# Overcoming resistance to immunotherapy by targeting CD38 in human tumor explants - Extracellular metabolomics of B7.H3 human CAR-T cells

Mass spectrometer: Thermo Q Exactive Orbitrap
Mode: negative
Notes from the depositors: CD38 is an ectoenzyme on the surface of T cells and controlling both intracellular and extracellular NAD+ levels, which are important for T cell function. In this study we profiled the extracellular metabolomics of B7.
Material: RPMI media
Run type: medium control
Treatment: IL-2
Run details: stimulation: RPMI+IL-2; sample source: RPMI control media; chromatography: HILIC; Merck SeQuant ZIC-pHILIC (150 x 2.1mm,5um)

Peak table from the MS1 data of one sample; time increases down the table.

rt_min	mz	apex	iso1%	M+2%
5.49	190.051	3.9e5	-	-
5.49	390.157	2.9e5	-	-
5.49	323.156	2.7e5	-	-
5.49	228.051	1.9e5	-	-
5.51	146.045	1.2e6	-	-
5.51	103.015	1.1e6	-	-
5.51	217.052	6.0e5	-	-
5.51	136.101	5.8e5	-	-
5.51	165.040	5.0e5	-	-
5.51	232.924	3.9e5	-	-
5.51	217.035	3.4e5	-	-
5.51	317.101	3.0e5	-	-
5.51	411.997	2.7e5	-	-
5.51	463.072	2.6e5	-	-
5.51	329.051	2.2e5	-	-
5.53	240.028	6.0e5	-	-
5.53	463.035	5.5e5	31	-
5.53	183.006	5.3e5	-	-
5.53	357.046	2.9e5	-	-
5.53	183.029	2.5e5	-	-
5.53	289.056	2.5e5	-	-
5.53	242.024	2.4e5	-	-
5.53	113.060	2.3e5	-	-
5.55	170.079	8.5e5	-	-
5.55	260.049	3.4e5	-	-
5.55	685.203	3.1e5	-	-
5.57	130.128	9.7e5	-	-
5.57	154.947	5.6e5	-	-
5.57	188.092	3.1e5	-	-
5.57	300.039	2.3e5	-	-
5.59	150.023	4.0e5	-	-
5.59	89.001	2.8e5	-	-
5.59	89.046	2.6e5	-	-
5.59	180.103	2.5e5	-	-
5.59	462.038	2.2e5	-	-
5.59	232.134	2.1e5	-	-
5.59	139.938	2.0e5	-	-
5.61	166.054	2.1e6	-	-
5.61	263.022	1.9e6	14	-
5.61	198.150	1.4e6	16	-
